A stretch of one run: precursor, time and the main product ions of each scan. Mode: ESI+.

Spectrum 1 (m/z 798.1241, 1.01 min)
   Ion m/z     I(rel)
---------------------
   160.077        100
   177.102         14
   161.079         11
   622.031          8
   623.032          3

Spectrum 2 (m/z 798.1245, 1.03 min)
   Ion m/z     I(rel)
---------------------
   160.076        100
   161.079         18
   177.104         14
   622.030         11
   178.103          2

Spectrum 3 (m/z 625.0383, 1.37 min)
   Ion m/z     I(rel)
---------------------
   622.029        100
   623.033         29
   540.007         15
   477.987          6
   475.993          5
   558.016          4
   455.988          4
   541.007          3
   393.973          3
   415.970          3
   413.976          2
   478.986          2

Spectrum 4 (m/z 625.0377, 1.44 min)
   Ion m/z     I(rel)
---------------------
   622.029        100
   623.034         22
   540.006         15
   477.991          6
   558.013          5
   393.971          3
   541.011          3
   455.993          3
   475.992          3
   413.970          2
   415.975          2

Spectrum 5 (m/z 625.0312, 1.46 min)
   Ion m/z     I(rel)
---------------------
   622.031        100
   623.033         23
   540.006         14
   477.993          7
   558.014          5
   475.994          4
   393.971          3
   455.984          3
   541.010          3
   413.976          3
   331.954          3
   415.975          2

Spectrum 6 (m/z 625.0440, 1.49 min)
   Ion m/z     I(rel)
---------------------
   622.029        100
   623.032         25
   540.003         13
   477.991          8
   558.016          5
   541.010          5
   413.980          4
   393.970          4
   455.985          4
   331.953          4
   415.972          3
   351.955          2
   475.997          2

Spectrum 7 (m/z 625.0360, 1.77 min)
   Ion m/z     I(rel)
---------------------
   622.030        100
   623.035         28
   540.005         13
   475.993          5
   393.969          4
   477.993          4
   558.020          4
   455.993          3
   541.005          3
   413.980          3

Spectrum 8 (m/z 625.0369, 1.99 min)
   Ion m/z     I(rel)
---------------------
   622.029        100
   623.031         27
   540.004         15
   477.987          7
   558.017          5
   475.990          5
   541.007          4
   415.969          4
   455.985          4
   393.972          3
   289.944          2
   413.978          2
   331.948          2
   351.963          2

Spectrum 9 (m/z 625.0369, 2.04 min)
   Ion m/z     I(rel)
---------------------
   622.031        100
   623.035         25
   540.007         15
   477.996          9
   558.019          5
   393.971          5
   415.972          4
   455.987          3
   475.990          3
   541.005          3
   351.963          3
   331.954          3
   413.980          2
   457.977          2

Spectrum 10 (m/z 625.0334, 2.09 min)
   Ion m/z     I(rel)
---------------------
   622.030        100
   623.033         26
   540.002         15
   477.991          8
   558.011          5
   541.004          4
   393.974          4
   475.994          4
   455.990          3
   331.951          2
   415.970          2

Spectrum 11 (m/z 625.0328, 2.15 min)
   Ion m/z     I(rel)
---------------------
   622.029        100
   623.031         26
   540.007         15
   477.989          7
   558.020          6
   393.973          4
   455.986          3
   413.976          3
   475.994          3
   415.974          2
   331.954          2
   541.010          2

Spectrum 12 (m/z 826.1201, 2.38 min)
   Ion m/z     I(rel)
---------------------
   622.027        100
   188.072         86
   205.097         24
   623.038         20
   146.059         10
   189.072          7
   499.296          4
   303.072          4
   334.120          4

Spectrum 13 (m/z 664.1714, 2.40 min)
   Ion m/z     I(rel)
---------------------
   437.153        100
   566.196         82
   177.032         28
   664.171         27
   567.199         26
   293.098         25
   259.110         21
   438.152         15
   568.198         13
   535.126         10
   231.040          9
   184.096          9
   335.087          8
   622.032          7
   359.100          7
   548.183          7
   261.125          6
   288.063          6
   503.160          5
   325.109          5
   439.153          5
   566.137          5
   491.172          4
   569.194          4
   209.004          4
   183.041          4
   566.076          4
   159.059          4

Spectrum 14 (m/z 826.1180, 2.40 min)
   Ion m/z     I(rel)
---------------------
   622.030        100
   188.071         69
   623.036         20
   205.100         13
   189.075         11
   206.099          5
   204.090          3
   146.057          3
   624.040          3
   621.864          2
   477.996          2

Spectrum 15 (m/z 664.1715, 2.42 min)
   Ion m/z     I(rel)
---------------------
   566.194        100
   437.151         84
   293.097         36
   438.155         24
   567.199         23
   664.172         20
   535.126         16
   177.034         16
   439.140         11
   184.096         11
   259.110         11
   261.126         10
   231.044          9
   548.187          9
   325.102          8
   568.188          7
   503.165          7
   254.068          7
   306.079          6
   491.154          5
   294.100          5
   536.139          5
   589.125          5
   646.167          4
   288.065          4
   464.110          4
   622.027          4
   147.061          4

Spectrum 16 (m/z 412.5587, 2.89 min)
   Ion m/z     I(rel)
---------------------
   136.061        100
   162.038         15
   137.063         11
   105.034          8
   185.088          8
   112.086          8
   116.076          8
   181.150          7
   281.105          7
   207.135          7
    81.035          6
   111.036          6
   186.123          6
   321.124          6
   397.030          6
   319.036          5
   377.763          5
   126.104          5
   237.063          5
   156.063          5
   136.932          5
   210.101          5

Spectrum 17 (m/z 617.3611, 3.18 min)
   Ion m/z     I(rel)
---------------------
   617.362        100
   253.166         31
   399.238         23
   197.131         22
   243.136         20
   540.003         19
   415.972         19
   516.306         13
   113.062         13
   502.262         12
   207.068         11
   470.317         11
   457.979         10
   477.975         10
   555.337         10
   358.212         10
   349.161         10
   331.954          9
   471.310          9
   219.136          9
   476.002          9
   292.922          9
   300.187          9
   186.094          9
   285.070          8
   417.257          8
   227.124          8
   397.978          8

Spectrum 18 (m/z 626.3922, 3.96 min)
   Ion m/z     I(rel)
---------------------
   623.032        100
   624.037         42
   212.106         23
   541.008         19
   325.192         19
   227.110         11
   136.081         11
   195.104         11
   297.188         11
   110.075         10
   311.183          9
   250.963          9
   540.002          9
   622.028          8
   352.961          8
   201.114          7
   160.044          7
   622.915          7
   455.318          7
   422.226          7
   195.080          7
   166.083          7
   171.112          7
   307.173          6
   319.119          6
   587.279          6
   155.160          6
   478.237          6

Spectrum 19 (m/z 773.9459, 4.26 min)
   Ion m/z     I(rel)
---------------------
   480.278        100
   481.282         33
   498.287         27
   462.266         21
   482.276          9
   463.275          9
   499.288          8
   516.297          8
   126.022          5
   355.266          4
   483.276          4
   517.304          3
   337.251          3
   464.268          3
   500.283          2

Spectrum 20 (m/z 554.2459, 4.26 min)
   Ion m/z     I(rel)
---------------------
   554.242        100
   536.238         54
   537.232         22
   518.224         19
   126.022         16
   500.208         12
   148.004         12
   309.249         10
   501.219         10
   337.248         10
   538.247          9
   462.303          8
   519.221          8
   161.129          7
   172.078          7
   241.199          6
   480.269          6
   176.147          6
   319.244          6
   217.047          6
   462.265          6
   110.072          6
   117.030          6
   536.123          6
   552.229          6
   217.137          5
   463.272          5
   502.264          5

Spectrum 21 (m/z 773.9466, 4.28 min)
   Ion m/z     I(rel)
---------------------
   480.276        100
   481.282         39
   498.289         27
   462.264         22
   463.277         11
   482.274         10
   516.297          9
   499.289          8
   355.260          6
   126.020          5
   337.250          5
   517.306          4
   500.280          3
   483.283          3
   316.113          3
   464.266          3
   481.217          3
   200.111          2
   228.156          2
   127.021          2
   498.220          2

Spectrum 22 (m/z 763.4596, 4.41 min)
   Ion m/z     I(rel)
---------------------
   393.223        100
   394.227         22
   375.211         18
   395.228          4
   393.153          4
   376.212          2

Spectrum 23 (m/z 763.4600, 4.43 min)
   Ion m/z     I(rel)
---------------------
   393.225        100
   394.228         14
   375.215         11
   395.232          4
   376.217          4

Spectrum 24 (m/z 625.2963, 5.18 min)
   Ion m/z     I(rel)
---------------------
   622.028        100
   623.031         36
   540.008         16
   477.991          7
   621.947          6
   393.970          6
   413.973          6
   455.979          4
   558.013          4
   540.999          3
   351.960          3
   352.939          3
   179.050          3
   308.093          3
   475.985          3
   233.062          3
   250.914          2
   299.198          2
   373.969          2
   281.199          2

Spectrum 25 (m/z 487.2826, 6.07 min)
   Ion m/z     I(rel)
---------------------
   431.218        100
   104.107         68
   285.243         15
   146.982         11
   450.296          6
   432.221          6
    86.096          5
   240.095          4
   451.295          3
   387.193          2
   311.255          2

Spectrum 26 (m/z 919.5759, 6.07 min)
   Ion m/z     I(rel)
---------------------
   468.308        100
   469.310         23
   184.072         11
   104.108          6
   470.318          5
   468.219          2

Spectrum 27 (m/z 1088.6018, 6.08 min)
   Ion m/z     I(rel)
---------------------
   468.308        100
   469.306         22
   104.107         13
   490.284         11
   450.297          5
   184.071          5
   470.312          4
   468.252          4
   469.237          3
   491.274          3
   311.260          2

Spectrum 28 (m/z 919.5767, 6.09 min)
   Ion m/z     I(rel)
---------------------
   468.307        100
   469.309         26
   184.073         11
   104.108          7
   470.313          3
   490.299          2

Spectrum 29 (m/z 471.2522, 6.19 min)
   Ion m/z     I(rel)
---------------------
   431.218        100
   184.072         58
   447.184         20
   195.004         18
   311.255         17
   413.201         15
   104.108          8
   185.073          7
   468.308          7
   432.222          5
   120.971          5
   308.943          4
   448.180          4
   430.182          4
   351.261          3
   121.100          3
   469.310          3
   145.998          3
   429.178          3
   186.068          2
    86.085          2
   451.187          2
   413.163          2
   451.302          2
   296.256          2
   431.894          2
   120.079          2
   364.973          2

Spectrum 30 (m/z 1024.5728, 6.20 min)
   Ion m/z     I(rel)
---------------------
   452.277        100
   311.259         22
   453.282         22
   434.266         18
   435.269          7
   454.281          5
   312.259          5
   391.221          4
   516.303          4
   494.328          3
   104.108          3
   184.078          3
   216.065          2
   495.335          2
   452.197          2
   280.272          2
   517.312          2

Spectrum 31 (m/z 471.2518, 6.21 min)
   Ion m/z     I(rel)
---------------------
   184.072        100
   431.220         90
   447.185         20
   311.262         18
   185.082         16
   413.201         16
   468.306         11
   145.999          8
   469.310          7
   432.232          6
   164.006          6
   308.945          6
   351.251          6
   312.268          5
   269.125          5
   195.012          5
    95.089          5
   429.163          5
   316.971          5
   305.212          4
   451.284          4

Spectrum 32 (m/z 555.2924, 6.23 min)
   Ion m/z     I(rel)
---------------------
   155.011        100
   184.075         48
   313.273         19
    95.085         14
   104.105         10
   431.172         10
   494.325          9
   190.967          9
   311.254          8
   373.010          8
   449.203          8
    98.983          7
   314.285          7
   239.232          6
   172.953          6
   315.020          6
   500.219          6
   254.999          6
   317.062          6
   355.705          6
   518.332          6
   341.964          5
   186.077          5
   298.979          5

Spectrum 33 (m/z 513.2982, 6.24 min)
   Ion m/z     I(rel)
---------------------
   457.232        100
   104.107         44
   458.236          8
   146.983          8
   311.257          7
   476.312          5
    86.095          3
   513.299          2

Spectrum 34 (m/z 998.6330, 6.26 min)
   Ion m/z     I(rel)
---------------------
   494.324        100
   516.307         43
   987.642         40
   988.664         25
   495.329         23
   504.302         10
   517.307         10
   495.284          8
   104.107          8
   998.627          7
   476.317          6
   494.229          5
   518.315          5
   989.668          5
   482.324          5
   505.346          5
   445.218          4
   597.421          4
   496.329          4
   452.268          3

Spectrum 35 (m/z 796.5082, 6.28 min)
   Ion m/z     I(rel)
---------------------
   516.305        100
   457.231         48
   104.107         31
   517.307         22
   458.240         11
   184.073          5
   518.324          4
   494.324          3
   459.241          2

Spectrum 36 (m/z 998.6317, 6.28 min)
   Ion m/z     I(rel)
---------------------
   494.324        100
   495.326         26
   516.308         26
   987.632         17
   517.302         14
   104.107         14
   988.642         11
   989.634          8
   516.266          5

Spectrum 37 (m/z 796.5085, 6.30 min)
   Ion m/z     I(rel)
---------------------
   516.303        100
   457.231         55
   104.106         38
   517.307         27
   458.232         17
   518.312          6
   184.071          5
   494.322          4
   459.241          2

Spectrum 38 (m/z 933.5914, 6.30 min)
   Ion m/z     I(rel)
---------------------
   494.325        100
   495.327         20
   516.301         13
   184.074         11
   496.327          5
   104.109          4
   476.328          4
   771.443          3
   495.109          3
   240.130          2

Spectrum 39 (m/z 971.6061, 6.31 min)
   Ion m/z     I(rel)
---------------------
   494.324        100
   495.329         27
   104.106         21
   516.306         16
   184.068         15
   482.330          6
   517.303          6
   494.264          6
   496.330          5
   476.304          3
   495.274          3
   441.194          3
   508.348          3
   185.080          3

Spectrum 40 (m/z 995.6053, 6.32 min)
   Ion m/z     I(rel)
---------------------
   494.322        100
   516.308         32
   495.328         19
   104.103          9
   517.310          7
   104.094          7
   504.297          5
   518.323          5
   184.072          5
   258.105          4
   457.228          4
   495.240          4
   496.318          4
   506.311          3
   517.206          3
   223.107          3
   650.160          3

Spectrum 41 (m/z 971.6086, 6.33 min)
   Ion m/z     I(rel)
---------------------
   494.324        100
   495.324         27
   482.324         21
   516.301         14
   184.072         14
   496.329         11
   483.317          7
   494.261          7
   104.108          5
   517.300          4
   457.225          4
   480.328          4
   495.268          4
   504.312          4
   245.097          3
   460.295          3

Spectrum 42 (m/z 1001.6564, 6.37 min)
   Ion m/z     I(rel)
---------------------
   184.072        100
   520.339         65
   482.324         59
   104.108         27
   504.303         21
   521.341         19
  1001.668         15
   483.331         12
   185.077          7
   502.306          5
   526.309          5
   526.275          5
   484.344          4
   478.297          4
   522.343          3
   542.315          3
   524.282          3
   385.275          3
   464.305          2
   480.341          2
   517.313          2
   534.362          2
   494.331          2
   527.296          2
   495.351          2
   445.233          2
   479.288          2

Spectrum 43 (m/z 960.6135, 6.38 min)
   Ion m/z     I(rel)
---------------------
   482.324        100
   483.328         23
   184.074         13
   104.107          6
   464.317          3
   479.291          2
   484.331          2

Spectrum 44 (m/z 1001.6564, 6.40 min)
   Ion m/z     I(rel)
---------------------
   502.291        100
   520.338         91
   482.324         80
   504.310         77
   184.073         67
   526.295         45
   483.327         33
   521.346         30
   505.316         22
   104.106         21
   478.292         17
   500.276         16
   525.272         16
   520.283         16
   361.281         16
   484.278         15
   503.289         15
   494.332         14
  1001.643         14
   313.271         14
   385.267         11
   362.277         10
   520.231         10
   185.083         10
   522.342          8
   516.298          8
   216.059          7
   527.283          7

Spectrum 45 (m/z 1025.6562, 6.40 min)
   Ion m/z     I(rel)
---------------------
   184.073        100
   544.337         56
   482.326         45
   526.295         32
   104.105         31
   520.335         24
   521.349         21
   504.296         19
   524.273         15
   385.273         14
  1025.643         14
   545.335         14
   527.305         12
   528.317         10
   502.297         10
   505.307         10
   508.274          9
   464.292          9
   445.236          9
   548.300          8
   494.332          7
   525.276          7
  1023.656          7
   500.272          7
   520.279          6
   185.072          6
   523.252          6
   522.348          6

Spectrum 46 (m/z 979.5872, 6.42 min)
   Ion m/z     I(rel)
---------------------
   482.323        100
   478.293         80
   337.270         29
   504.304         24
   502.288         23
   184.068         17
   460.280         17
   479.301         15
   338.273         15
   483.321         14
   542.319         12
   417.239         12
   104.107         11
   502.333         10
   484.332         10
   480.308         10
   500.262         10
   361.263          9
   313.272          9
    98.965          9
   461.281          8
   498.306          8
   336.239          7
   482.266          7
    93.069          7
   290.087          7
   393.247          7
   482.192          6

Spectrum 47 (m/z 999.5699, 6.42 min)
   Ion m/z     I(rel)
---------------------
   520.338        100
   502.295         34
   498.286         26
   104.107         26
   482.323         21
   521.344         21
   184.074         21
   500.279         17
   313.274         16
   503.295         15
   393.237         10
   522.361         10
   520.259          9
   542.321          9
   504.314          7
   495.323          7
   480.273          6
   496.332          5
   314.279          5
   480.345          5
   457.238          5
   526.298          5
   500.214          4
   505.310          4
   499.255          4
   361.261          4
   516.310          4
   483.327          4

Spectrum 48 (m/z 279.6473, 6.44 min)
   Ion m/z     I(rel)
---------------------
   184.075        100
   104.106         32
   216.981         21
   228.979         17
   190.964         16
   125.001         14
   273.001         12
   181.029         11
   117.070         11
   130.999          9
   162.943          9
   149.012          8
   112.986          7
   180.957          7
   236.981          7
   185.077          7
   143.081          6
   154.942          6
   105.069          5
   111.077          5
   105.107          5
   268.892          5
    95.051          5
   119.078          5
   190.906          5
   198.965          5

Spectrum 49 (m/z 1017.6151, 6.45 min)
   Ion m/z     I(rel)
---------------------
   520.341        100
   521.344         28
   542.327         11
   184.073         10
   104.107          9
   494.321          9
   568.338          8
   522.346          7
   544.337          6
   495.319          5
   520.269          4
   543.324          3
   502.350          3
   566.317          3
  1014.647          3

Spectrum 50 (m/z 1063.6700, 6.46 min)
   Ion m/z     I(rel)
---------------------
   520.341        100
   544.340         86
   542.321         45
   104.108         30
  1063.670         30
   545.344         28
   521.342         22
   184.072         14
   543.325         14
   483.252          7
  1061.655          7
   522.345          7
   546.347          5
   568.335          4
   502.341          3
   623.437          3
   569.339          3
   534.355          2
   526.330          2
   566.327          2

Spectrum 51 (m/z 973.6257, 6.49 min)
   Ion m/z     I(rel)
---------------------
   520.340        100
   521.342         22
   184.073         13
   522.348          5
   313.273          4
   104.104          3
   185.079          2
   542.319          2

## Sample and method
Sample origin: Mus musculus
Mass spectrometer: maXis
Treatment: gavage of Tyrosocholic acid
Method: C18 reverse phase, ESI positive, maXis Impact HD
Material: colon
Health: healthy
Extract: methanol-water (7:3)
Background: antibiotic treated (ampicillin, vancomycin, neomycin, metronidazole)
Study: Antibiotic Mice All Tissue
Tags: Antibiotics, Bile Acids, Mice tissue
MassIVE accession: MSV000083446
